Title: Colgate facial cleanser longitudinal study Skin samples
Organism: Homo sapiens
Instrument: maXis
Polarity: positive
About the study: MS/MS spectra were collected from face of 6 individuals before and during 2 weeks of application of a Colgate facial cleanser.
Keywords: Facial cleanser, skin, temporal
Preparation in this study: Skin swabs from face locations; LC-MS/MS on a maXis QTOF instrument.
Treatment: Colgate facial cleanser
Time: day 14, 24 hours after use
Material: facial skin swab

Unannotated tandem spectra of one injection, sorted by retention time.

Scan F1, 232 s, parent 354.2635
352.224 <26>  352.137 <20>  352.096 <25>  338.233 <34>  337.266 <41>  336.248 <82>  335.207 <34>  320.188 <27>  307.271 <34>  305.120 <10>  297.239 <20>  294.164 <17>  293.220 <34>  279.229 <100>  277.214 <28>  272.188 <34>  271.176 <32>  256.149 <34>  214.148 <29>  205.087 <42>  199.073 <22>  185.125 <36>  167.037 <21>  153.126 <38>  151.143 <29>  137.135 <43>  133.091 <36>  127.117 <41>  126.098 <27>  124.973 <22>  124.121 <57>  87.070 <45>  83.084 <46>

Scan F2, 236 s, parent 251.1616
251.163 <100>  123.049 <22>

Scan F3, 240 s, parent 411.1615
411.162 <100>  409.251 <14>  409.205 <27>  393.261 <17>  391.262 <13>  391.235 <14>  379.243 <17>  363.206 <7>  359.260 <11>  352.153 <12>  351.143 <12>  337.238 <9>  332.181 <9>  331.214 <12>  317.195 <7>  305.082 <11>  288.211 <9>  283.184 <10>  277.085 <16>  271.149 <20>  261.084 <13>  255.168 <15>  253.175 <16>  231.094 <8>  217.137 <18>  215.132 <12>  211.122 <10>  183.106 <22>  178.065 <10>  177.119 <20>  171.116 <8>  166.100 <16>  165.091 <13>  151.119 <13>  115.075 <9>  99.041 <14>

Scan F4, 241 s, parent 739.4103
739.410 <100>  737.350 <8>  736.471 <8>  706.907 <8>  487.783 <8>  487.317 <9>  429.231 <9>  376.263 <8>  343.212 <12>  341.201 <9>  337.241 <18>  326.185 <8>  315.259 <13>  283.147 <10>  265.148 <11>  237.160 <8>  233.129 <7>  229.129 <7>  221.112 <9>  212.203 <31>  209.135 <11>  209.117 <10>  195.116 <9>  177.111 <9>  175.112 <11>  167.103 <18>  167.082 <7>  164.097 <8>  155.111 <8>  153.088 <7>  128.058 <8>  105.067 <15>  99.041 <8>  95.084 <12>  95.048 <10>  83.050 <13>

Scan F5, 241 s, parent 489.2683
489.271 <100>  486.208 <15>  481.160 <5>  480.798 <12>  459.280 <14>  433.264 <9>  367.202 <13>  337.237 <4>  326.148 <25>  325.145 <59>  319.224 <5>  318.122 <11>  293.116 <17>  284.172 <11>  276.174 <10>  271.096 <17>  239.057 <13>  219.011 <15>  215.128 <10>  214.128 <3>  211.095 <13>  195.136 <13>  186.062 <14>  179.069 <18>  177.110 <50>  177.058 <17>  165.083 <18>  125.100 <21>  117.087 <18>  89.057 <29>

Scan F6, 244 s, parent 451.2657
451.267 <100>  449.321 <15>  449.282 <25>  449.233 <37>  448.289 <22>  435.171 <25>  434.245 <14>  417.224 <13>  393.219 <32>  392.175 <15>  389.186 <20>  349.201 <23>  336.182 <21>  329.167 <21>  327.214 <14>  293.183 <30>  281.135 <23>  271.139 <33>  269.183 <14>  269.135 <28>  266.075 <17>  265.140 <14>  249.146 <13>  245.137 <13>  239.157 <15>  233.228 <18>  231.054 <14>  221.136 <17>  181.109 <34>  178.120 <13>  167.067 <14>  151.107 <19>  133.083 <18>  129.053 <14>  117.090 <33>  87.040 <20>

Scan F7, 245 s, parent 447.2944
447.288 <100>  445.236 <23>  445.207 <9>  424.115 <10>  416.256 <9>  411.243 <9>  397.260 <14>  393.227 <10>  388.218 <10>  357.087 <7>  351.214 <8>  336.267 <8>  333.188 <10>  327.210 <16>  305.164 <9>  283.153 <8>  277.126 <11>  271.140 <7>  264.058 <8>  261.106 <7>  259.161 <12>  249.102 <10>  237.067 <10>  233.195 <13>  217.151 <7>  209.151 <11>  201.101 <10>  194.057 <9>  177.114 <24>  166.091 <21>  152.062 <8>  136.089 <9>  133.091 <13>  131.065 <10>  110.068 <11>  103.037 <12>

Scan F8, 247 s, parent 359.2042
359.200 <100>  357.214 <6>  357.137 <4>  342.251 <5>  340.208 <10>  339.185 <7>  325.270 <7>  324.279 <9>  324.247 <8>  323.186 <7>  317.884 <3>  315.172 <2>  312.265 <6>  304.227 <7>  250.251 <6>  249.225 <12>  243.108 <4>  201.126 <9>  193.057 <12>  178.113 <8>  175.072 <12>  163.075 <16>  133.103 <9>  109.101 <12>  96.085 <2>  95.084 <3>  76.037 <10>

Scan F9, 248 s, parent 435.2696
435.270 <100>  433.282 <19>  433.213 <30>  402.262 <7>  401.213 <10>  397.205 <13>  382.183 <7>  380.213 <10>  379.274 <14>  377.192 <13>  349.150 <15>  335.147 <7>  319.163 <15>  317.173 <8>  317.042 <12>  303.143 <16>  289.134 <14>  285.150 <13>  269.236 <9>  263.126 <14>  261.107 <18>  245.140 <11>  241.137 <16>  233.191 <11>  227.151 <15>  193.084 <13>  169.078 <6>  133.092 <23>

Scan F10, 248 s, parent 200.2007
200.198 <100>  141.087 <36>  139.077 <21>  89.079 <17>

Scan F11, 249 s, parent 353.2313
353.228 <100>  351.277 <1>  351.218 <8>  351.194 <3>  351.154 <1>  337.776 <1>  336.252 <3>  336.197 <2>  335.225 <4>  333.212 <2>  331.047 <1>  280.236 <2>  279.228 <4>  277.223 <2>  277.205 <2>  274.194 <2>  262.225 <3>  257.190 <2>  243.208 <3>  239.168 <3>  229.072 <3>  227.166 <1>  226.137 <4>  214.109 <3>  213.155 <3>  201.164 <2>  175.157 <3>  175.095 <3>  151.112 <5>  143.108 <3>  133.095 <2>  131.089 <3>  127.076 <4>  126.057 <5>  93.073 <3>  76.037 <4>

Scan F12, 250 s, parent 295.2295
293.260 <16>  280.106 <16>  278.176 <11>  277.214 <100>  277.180 <13>  259.215 <8>  255.225 <14>  249.223 <14>  241.203 <14>  231.208 <6>  205.119 <20>  202.141 <10>  201.126 <7>  189.111 <13>  184.101 <7>  183.103 <20>  179.141 <16>  165.075 <18>  152.112 <15>  151.115 <10>  147.116 <10>  139.106 <15>  137.094 <9>  135.116 <11>  121.108 <18>  113.098 <13>  109.103 <21>  97.099 <7>

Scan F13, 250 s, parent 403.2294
403.229 <100>  401.179 <4>  401.118 <5>  395.144 <4>  388.234 <3>  387.232 <11>  385.094 <11>  370.226 <4>  369.222 <4>  369.103 <5>  367.269 <5>  367.212 <3>  364.119 <4>  359.075 <4>  341.064 <5>  337.201 <6>  331.118 <3>  323.123 <6>  297.035 <4>  287.114 <4>  237.074 <16>  233.083 <4>  229.143 <4>  227.125 <7>  217.139 <4>  193.050 <4>  183.102 <7>  164.074 <5>  163.076 <4>  149.140 <4>  145.098 <5>  135.042 <4>  127.079 <6>  125.095 <5>  123.085 <6>  97.100 <5>

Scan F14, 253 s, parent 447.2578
447.258 <100>  445.375 <1>  445.325 <1>  445.277 <1>  445.245 <2>  445.194 <2>  431.166 <1>  428.290 <1>  417.226 <1>  402.243 <1>  385.344 <1>  385.130 <1>  383.267 <2>  375.172 <2>  371.111 <1>  370.117 <2>  331.166 <2>  327.203 <1>  319.192 <1>  303.132 <2>  293.221 <1>  283.100 <2>  269.165 <1>  256.080 <1>  239.094 <2>  233.084 <3>  226.060 <1>  221.138 <1>  183.111 <2>  177.115 <4>  159.120 <1>  143.112 <1>  133.084 <2>  111.081 <2>  104.068 <2>  89.058 <1>

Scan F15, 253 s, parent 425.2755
425.278 <33>  423.245 <6>  407.221 <13>  370.252 <9>  367.206 <7>  367.163 <7>  366.195 <16>  365.213 <13>  355.239 <7>  346.205 <9>  336.188 <8>  300.126 <9>  292.157 <8>  286.156 <5>  254.161 <16>  245.809 <4>  243.162 <9>  242.173 <8>  239.142 <9>  233.163 <9>  211.133 <9>  209.117 <9>  197.108 <4>  183.145 <9>  152.062 <5>  143.106 <100>  139.079 <11>  133.088 <17>

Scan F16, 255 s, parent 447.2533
447.254 <100>  445.281 <5>  445.147 <6>  431.052 <11>  430.236 <6>  429.229 <5>  412.234 <5>  411.276 <6>  390.206 <6>  388.199 <5>  386.092 <5>  385.192 <4>  385.137 <4>  382.198 <5>  373.272 <3>  303.100 <5>  270.007 <5>  267.142 <4>  259.144 <5>  249.156 <10>  233.072 <8>  185.055 <6>  179.104 <6>  169.848 <3>  134.120 <6>  133.065 <5>  116.070 <8>  97.100 <5>

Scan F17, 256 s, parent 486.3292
486.327 <66>  484.234 <22>  483.312 <13>  483.247 <18>  471.286 <14>  470.310 <19>  470.052 <10>  469.303 <91>  453.213 <16>  451.266 <14>  440.285 <14>  431.229 <15>  408.268 <13>  381.132 <11>  370.099 <18>  341.145 <16>  327.208 <16>  318.276 <24>  308.219 <20>  284.173 <10>  283.172 <16>  283.145 <17>  268.120 <13>  251.163 <8>  227.124 <20>  216.087 <14>  199.126 <29>  184.109 <16>  177.115 <26>  165.087 <16>  163.102 <15>  151.089 <17>  144.111 <23>  143.104 <100>  133.084 <57>  103.041 <21>

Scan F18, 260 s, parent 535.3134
535.314 <100>  533.310 <23>  533.198 <8>  503.322 <5>  498.341 <5>  497.345 <5>  455.211 <9>  453.245 <5>  439.238 <6>  437.230 <5>  415.245 <7>  404.217 <6>  400.195 <6>  379.067 <6>  357.186 <5>  355.160 <7>  337.096 <5>  327.199 <5>  325.158 <6>  320.233 <5>  309.170 <7>  290.052 <5>  283.157 <8>  278.192 <9>  255.160 <7>  245.068 <6>  181.137 <8>  177.110 <14>  175.095 <6>  162.066 <5>  147.071 <7>  135.992 <10>  134.088 <11>  133.085 <18>  118.082 <6>  89.058 <8>

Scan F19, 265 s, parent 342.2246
330.742 <11>  325.221 <24>  324.258 <12>  324.218 <100>  311.123 <18>  295.219 <13>  268.189 <35>  267.239 <15>  255.169 <10>  255.139 <18>  250.181 <13>  249.227 <22>  249.185 <49>  238.211 <14>  232.123 <20>  228.123 <45>  215.144 <18>  200.129 <12>  195.117 <16>  195.098 <10>  193.156 <40>  190.122 <19>  189.111 <62>  186.111 <17>  182.113 <40>  173.137 <13>  172.173 <10>  163.075 <37>  137.097 <19>  127.069 <17>  125.100 <12>  123.079 <14>  123.067 <12>  121.109 <16>  116.064 <17>  91.051 <11>

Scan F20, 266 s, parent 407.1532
405.247 <65>  388.285 <65>  387.276 <15>  326.129 <100>  319.186 <39>  249.059 <59>  245.126 <92>  229.144 <61>  171.037 <77>

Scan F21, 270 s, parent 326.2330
324.219 <99>  310.101 <73>  309.202 <73>  307.190 <45>  291.157 <77>  289.181 <62>  265.262 <30>  265.146 <64>  243.095 <30>  228.134 <54>  227.168 <68>  221.150 <72>  171.113 <96>  111.084 <100>  105.068 <91>  95.085 <92>  76.043 <76>

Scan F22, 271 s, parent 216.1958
174.187 <59>  154.942 <53>  133.100 <95>  85.065 <100>

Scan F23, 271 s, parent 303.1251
284.222 <16>  269.191 <7>  267.165 <7>  266.226 <8>  251.178 <6>  227.152 <6>  224.206 <8>  223.157 <5>  221.226 <5>  211.162 <7>  191.096 <7>  184.147 <7>  150.982 <9>  148.988 <100>

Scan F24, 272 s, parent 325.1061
325.107 <100>  307.157 <25>  287.133 <20>  285.273 <16>  278.250 <21>  240.234 <18>  189.107 <22>  187.151 <33>  167.102 <32>  155.108 <14>  131.082 <22>  107.087 <28>

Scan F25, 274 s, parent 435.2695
435.268 <100>  433.289 <8>  433.269 <5>  419.276 <5>  415.254 <10>  412.858 <7>  392.135 <6>  384.183 <6>  379.290 <8>  369.150 <5>  357.188 <3>  353.165 <6>  349.181 <7>  330.188 <6>  328.102 <8>  319.144 <7>  315.175 <13>  302.124 <15>  297.167 <14>  263.000 <9>  254.139 <10>  237.220 <9>  237.148 <11>  229.137 <7>  161.056 <7>  159.120 <10>  147.111 <8>  140.073 <6>  133.086 <9>  121.099 <8>  121.039 <8>

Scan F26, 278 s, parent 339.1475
337.102 <5>  320.292 <6>  262.228 <7>  254.162 <7>  248.139 <5>  240.236 <44>  238.212 <5>  228.120 <6>  222.118 <8>  217.006 <5>  211.105 <6>  209.107 <4>  207.108 <6>  200.988 <6>  199.990 <9>  198.991 <100>  194.094 <9>  193.095 <8>  180.981 <36>  180.069 <7>  175.115 <6>  125.096 <7>  117.016 <6>  101.022 <5>  99.119 <7>  99.006 <11>  85.101 <13>

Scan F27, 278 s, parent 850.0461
850.050 <55>  809.013 <9>  808.013 <68>  752.501 <8>  751.408 <9>  677.000 <18>  675.975 <16>  411.942 <7>  359.118 <9>  353.964 <8>  344.294 <38>  343.292 <69>  343.221 <8>  331.230 <10>  330.957 <8>  323.209 <8>  319.999 <8>  315.211 <9>  313.180 <8>  309.978 <9>  303.166 <7>  276.973 <8>  265.166 <8>  265.142 <13>  256.963 <9>  248.914 <10>  241.222 <7>  241.124 <8>  240.232 <100>  240.003 <11>  227.936 <10>  205.119 <7>  204.111 <9>  201.130 <8>  197.132 <10>  167.070 <15>

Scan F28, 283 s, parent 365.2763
365.274 <100>  321.283 <4>  307.268 <13>  262.212 <6>  262.196 <5>  257.247 <3>  241.248 <4>  241.238 <2>  240.229 <10>  206.142 <5>  83.072 <7>

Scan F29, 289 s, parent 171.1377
171.372 <7>  171.137 <100>

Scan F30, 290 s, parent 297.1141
297.113 <100>  295.147 <8>  261.199 <14>  257.243 <19>  256.259 <15>  255.238 <14>  252.155 <4>  250.169 <4>  195.173 <13>  178.167 <9>  173.130 <8>  159.117 <5>  157.030 <13>  147.106 <9>  144.105 <8>  109.104 <27>  97.101 <20>  75.040 <14>

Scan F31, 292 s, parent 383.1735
243.016 <21>  227.000 <3>  226.013 <6>  225.005 <100>  185.185 <4>  171.138 <8>  145.050 <17>  143.034 <11>

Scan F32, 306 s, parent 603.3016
583.310 <8>  463.143 <31>  445.133 <6>  424.332 <23>  423.325 <39>  415.222 <6>  401.106 <6>  380.304 <5>  379.298 <11>  359.085 <6>  358.086 <7>  357.081 <38>  339.070 <8>  313.056 <11>  295.051 <9>  284.177 <8>  283.178 <12>  273.240 <41>  239.148 <6>  229.216 <30>  227.007 <5>  226.009 <9>  225.005 <100>  221.132 <6>  206.992 <14>  180.010 <5>  179.003 <7>  177.113 <16>  175.118 <5>  171.137 <6>  145.051 <19>  143.034 <16>  134.097 <4>  133.086 <17>  117.091 <5>  89.060 <5>

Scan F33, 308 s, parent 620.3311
620.326 <100>  604.310 <17>  603.303 <59>  559.311 <13>  558.029 <14>  540.009 <15>  499.288 <18>  463.150 <16>  441.253 <11>  424.158 <10>  413.214 <10>  357.082 <12>  345.201 <14>  344.187 <10>  343.195 <25>  321.150 <11>  308.012 <10>  299.160 <10>  251.025 <10>  246.918 <10>  236.155 <13>  230.220 <21>  229.216 <15>  225.006 <73>  208.147 <11>  206.992 <12>  187.029 <11>  177.112 <15>  175.097 <10>  163.110 <16>  145.049 <14>  143.043 <13>  133.085 <22>  127.071 <15>  113.070 <10>  110.104 <12>

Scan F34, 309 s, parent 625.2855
625.286 <100>  623.298 <3>  623.056 <3>  623.026 <3>  622.025 <9>  605.325 <3>  546.328 <5>  545.328 <22>  529.325 <9>  528.329 <14>  527.321 <83>  500.324 <3>  447.321 <9>  446.319 <17>  445.316 <78>  305.148 <2>  281.104 <3>  269.996 <3>  264.153 <3>  171.138 <3>

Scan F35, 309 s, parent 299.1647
281.223 <81>  273.237 <68>  257.247 <56>  254.251 <59>  240.229 <84>  225.121 <67>  221.157 <59>  179.171 <53>  163.147 <70>  149.041 <68>  117.053 <100>  101.058 <44>  95.086 <88>  81.097 <17>

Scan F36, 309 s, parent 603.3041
603.303 <84>  463.140 <29>  453.227 <18>  445.133 <21>  424.340 <17>  423.343 <69>  419.139 <19>  379.310 <39>  366.183 <14>  359.103 <13>  357.094 <23>  344.244 <15>  321.160 <13>  317.281 <13>  313.058 <17>  283.179 <41>  274.246 <16>  273.249 <25>  257.182 <14>  249.174 <14>  240.931 <13>  233.162 <13>  230.217 <22>  229.216 <39>  226.013 <16>  225.008 <100>  223.145 <13>  211.130 <18>  206.998 <40>  199.166 <19>  194.092 <14>  177.114 <28>  145.049 <33>  143.033 <25>  133.086 <21>  117.094 <14>

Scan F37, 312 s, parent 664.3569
664.365 <100>  661.245 <5>  647.352 <14>  604.352 <4>  571.354 <5>  507.176 <7>  484.370 <5>  467.361 <12>  387.163 <9>  385.164 <30>  371.219 <9>  327.210 <7>  322.132 <7>  321.132 <11>  304.287 <6>  283.223 <9>  275.169 <8>  269.028 <10>  261.255 <9>  251.163 <6>  249.153 <5>  245.215 <6>  229.230 <5>  226.015 <6>  225.006 <40>  207.000 <7>  185.191 <7>  184.127 <5>  181.012 <9>  177.116 <10>  175.081 <5>  145.051 <7>  133.104 <5>  99.045 <10>  99.006 <8>  85.062 <6>

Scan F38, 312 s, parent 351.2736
349.202 <37>  335.230 <35>  334.205 <38>  333.210 <37>  332.188 <13>  315.219 <48>  307.252 <100>  293.177 <32>  290.179 <78>  281.155 <57>  245.207 <55>  239.160 <69>  205.125 <38>  204.138 <36>  201.164 <41>  195.128 <41>  177.109 <62>  175.115 <38>  157.163 <98>  149.132 <93>  133.082 <44>  89.060 <53>

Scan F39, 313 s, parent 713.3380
713.341 <100>  711.406 <3>  634.379 <4>  633.381 <17>  617.379 <6>  616.374 <19>  615.374 <72>  535.370 <3>  534.369 <12>  533.367 <73>  431.178 <2>  327.160 <4>  268.267 <3>  177.055 <11>

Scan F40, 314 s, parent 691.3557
691.354 <47>  673.344 <7>  551.210 <30>  543.348 <8>  513.376 <6>  512.381 <18>  511.374 <41>  401.115 <6>  379.302 <9>  371.237 <15>  363.180 <6>  359.065 <5>  358.086 <7>  357.084 <23>  313.056 <13>  304.288 <5>  279.152 <6>  274.242 <8>  273.240 <25>  269.033 <5>  252.033 <6>  229.214 <34>  226.998 <9>  226.021 <7>  225.005 <100>  223.019 <5>  206.995 <18>  178.996 <13>  177.116 <16>  167.068 <5>  145.050 <21>  143.035 <24>  141.159 <9>  133.087 <16>  117.091 <5>  89.061 <10>
